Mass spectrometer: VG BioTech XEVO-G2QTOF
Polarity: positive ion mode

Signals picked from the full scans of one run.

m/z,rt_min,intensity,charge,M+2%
97.966,0.31,4.7e1,-,-
122.924,0.83,1.6e3,-,-
381.079,0.96,2.1e3,1,-
382.077,0.96,1.4e2,-,-
162.022,1.09,5.8e1,-,-
76.021,1.09,4.1e1,-,-
130.122,1.23,1.3e2,-,-
68.997,1.26,6.0e1,-,-
84.043,1.36,7.4e1,-,-
179.048,1.37,3.5e2,-,-
162.021,1.39,2.2e2,-,-
130.050,1.39,1.1e2,-,-
76.022,1.41,1.5e2,-,-
116.014,1.41,8.7e1,-,-
68.998,1.49,1.8e2,-,-
130.052,1.60,5.7e1,-,-
136.076,1.69,1.3e2,-,-
119.049,1.75,5.5e1,-,-
165.054,1.76,1.7e2,-,-
91.053,1.76,6.9e1,-,-
132.104,1.81,1.5e2,-,-
86.096,1.88,8.4e2,-,-
151.073,2.05,1.3e2,-,-
163.034,2.13,7.8e1,-,-
145.031,2.17,7.1e1,-,-
145.025,2.21,1.5e2,-,-
117.033,2.21,1.1e2,-,-
163.038,2.22,6.0e2,1,-
89.038,2.22,1.1e2,-,-
146.033,2.22,2.5e1,-,-
251.138,2.22,6.3e2,1,-
89.107,2.22,2.1e2,-,-
72.082,2.22,8.7e1,-,-
145.029,2.23,1.9e2,-,-
135.041,2.23,7.4e1,-,-
135.047,2.24,1.0e2,-,-
167.085,2.26,5.5e1,-,-
166.088,2.26,3.6e2,-,-
149.059,2.27,7.9e1,-,-
120.080,2.28,2.1e3,1,-
103.054,2.28,2.3e2,-,-
121.081,2.29,2.0e2,-,-
131.051,2.29,5.5e1,-,-
91.053,2.31,3.3e1,-,-
135.044,2.41,1.1e2,-,-
234.114,2.42,2.9e2,-,-
163.038,2.43,9.1e2,-,-
234.121,2.43,2.1e2,-,-
117.033,2.43,1.7e2,-,-
235.117,2.43,8.2e1,-,-
251.140,2.44,9.5e2,1,-
89.107,2.44,2.0e2,-,-
164.041,2.44,1.8e2,-,-
145.027,2.44,2.4e2,-,-
234.109,2.44,1.4e2,-,-
72.079,2.44,8.6e1,-,-
135.042,2.44,2.4e2,-,-
136.049,2.45,4.1e1,-,-
72.081,2.45,1.0e2,-,-
117.026,2.46,3.0e1,-,-
206.043,2.55,1.2e2,-,-
160.036,2.57,2.0e2,-,-
711.200,2.64,5.7e1,-,-
248.125,2.69,1.0e2,-,-
89.106,2.69,8.7e1,-,-
177.054,2.70,7.1e2,-,-
89.039,2.70,4.0e1,-,-
265.160,2.71,3.4e2,-,-
175.057,2.75,7.8e1,-,-
517.133,2.76,2.3e2,-,-
279.077,2.83,5.9e1,-,-
692.183,2.84,1.2e2,-,-
709.195,2.85,3.8e2,-,-
355.097,2.85,1.9e2,-,-
710.212,2.85,1.3e2,-,-
337.097,2.85,9.6e1,-,-
163.039,2.86,1.1e3,1,-
499.120,2.86,2.2e2,-,-
273.060,2.86,1.3e2,-,-
447.118,2.86,5.4e2,-,-
709.211,2.86,3.2e2,-,-
500.133,2.87,1.0e2,-,-
691.193,2.88,3.3e2,-,-
297.081,2.88,1.2e2,-,-
499.140,2.88,1.2e2,-,-
296.059,2.88,8.0e1,-,-
447.110,2.89,8.0e2,-,-
325.064,2.89,1.1e2,-,-
269.078,2.89,7.2e1,-,-
157.050,2.89,1.1e2,-,-
139.039,2.89,7.0e1,-,-
111.046,2.89,4.5e1,-,-
273.076,2.89,3.5e1,-,-
163.038,3.08,6.4e3,1,-
145.028,3.08,2.6e3,1,-
117.033,3.08,2.2e3,1,-
135.044,3.08,1.9e3,1,-
89.039,3.08,1.2e3,-,-
77.039,3.08,9.8e1,-,-
107.050,3.09,2.1e2,-,-
